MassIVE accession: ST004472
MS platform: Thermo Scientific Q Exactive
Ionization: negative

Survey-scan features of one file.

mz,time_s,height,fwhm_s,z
200.067,797,2.7e5,26,-
249.052,797,2.2e5,8,-
245.114,797,2.2e5,14,1
153.981,797,1.4e5,10,-
140.963,797,1.3e5,22,-
119.976,799,4.3e5,28,-
176.009,799,1.9e5,15,-
114.936,799,1.8e5,44,-
165.040,799,1.6e5,36,-
280.028,799,1.4e5,13,-
114.965,799,1.4e5,10,-
187.974,799,1.2e5,4,-
203.028,800,8.7e5,11,1
200.054,800,7.7e5,18,1
304.134,800,3.3e5,12,-
292.016,800,2.0e5,13,-
86.024,800,1.8e5,33,-
334.063,800,1.2e5,15,-
125.900,800,1.2e5,20,-
259.091,801,8.1e5,11,1
202.026,801,2.9e5,43,-
398.123,801,1.7e5,16,1
119.048,801,1.5e5,16,-
237.109,801,1.3e5,11,-
115.040,802,6.6e5,106,-
118.092,802,5.8e5,16,-
302.045,802,4.1e5,14,-
374.093,802,1.6e5,11,-
359.124,802,1.4e5,11,-
260.062,802,1.3e5,19,-
356.171,802,1.2e5,54,-
308.098,803,5.0e5,13,1
231.098,803,4.4e5,10,1
273.052,803,3.9e5,7,-
123.902,803,3.9e5,33,-
145.050,803,3.4e5,14,-
203.023,803,3.1e5,59,-
134.865,803,2.4e5,10,-
116.928,803,2.2e5,33,-
148.991,803,2.2e5,6,-
207.080,803,1.7e5,7,-
311.108,803,1.5e5,16,-
224.803,803,1.4e5,10,-
136.863,803,1.2e5,9,-
132.868,804,4.2e5,11,-
202.072,804,4.0e5,9,1
207.073,807,1.5e5,15,-
273.034,807,1.3e5,6,-
170.045,808,4.4e5,8,-
286.123,808,2.2e5,8,-
171.066,808,1.5e5,18,-
100.077,808,1.3e5,7,-
92.975,809,4.1e5,73,-
135.030,809,1.9e5,27,-
96.969,809,1.7e5,78,-
286.102,809,1.3e5,7,-
230.039,809,1.2e5,7,-
256.082,810,6.9e5,7,1
302.124,810,2.0e5,7,-
145.116,810,2.0e5,17,-
316.140,810,1.4e5,12,-
275.113,810,1.4e5,10,-
189.088,810,1.4e5,9,-
195.077,810,1.3e5,16,-
168.103,810,1.2e5,7,-
288.109,812,8.3e5,8,1
347.102,812,7.4e5,11,1
174.040,812,6.2e5,6,-
250.992,812,5.5e5,6,-
165.945,812,3.1e5,16,-
145.005,812,3.1e5,12,-
103.040,812,2.9e5,11,-
336.050,812,2.8e5,9,-
259.057,812,2.5e5,15,-
74.004,812,2.3e5,10,-
79.957,812,1.6e5,31,-
122.975,812,1.6e5,24,-
138.970,812,1.4e5,9,-
167.043,812,1.3e5,9,-
251.003,812,1.3e5,6,-
193.065,812,1.3e5,10,-
208.057,812,1.3e5,8,-
367.056,813,7.6e5,8,1
227.064,813,3.9e5,11,-
231.062,813,3.2e5,6,-
177.040,813,2.9e5,10,-
130.998,813,2.7e5,10,-
290.124,813,2.0e5,11,-
313.113,813,2.0e5,6,-
85.029,813,1.6e5,20,-
355.018,813,1.6e5,5,-
324.050,813,1.5e5,11,-
191.056,813,1.4e5,13,-
156.027,813,1.2e5,10,-
156.030,813,1.2e5,6,-
117.061,813,1.2e5,6,-
285.084,813,1.1e5,9,-
664.116,814,4.6e5,9,1
555.977,814,4.1e5,6,1
471.082,814,4.0e5,8,-
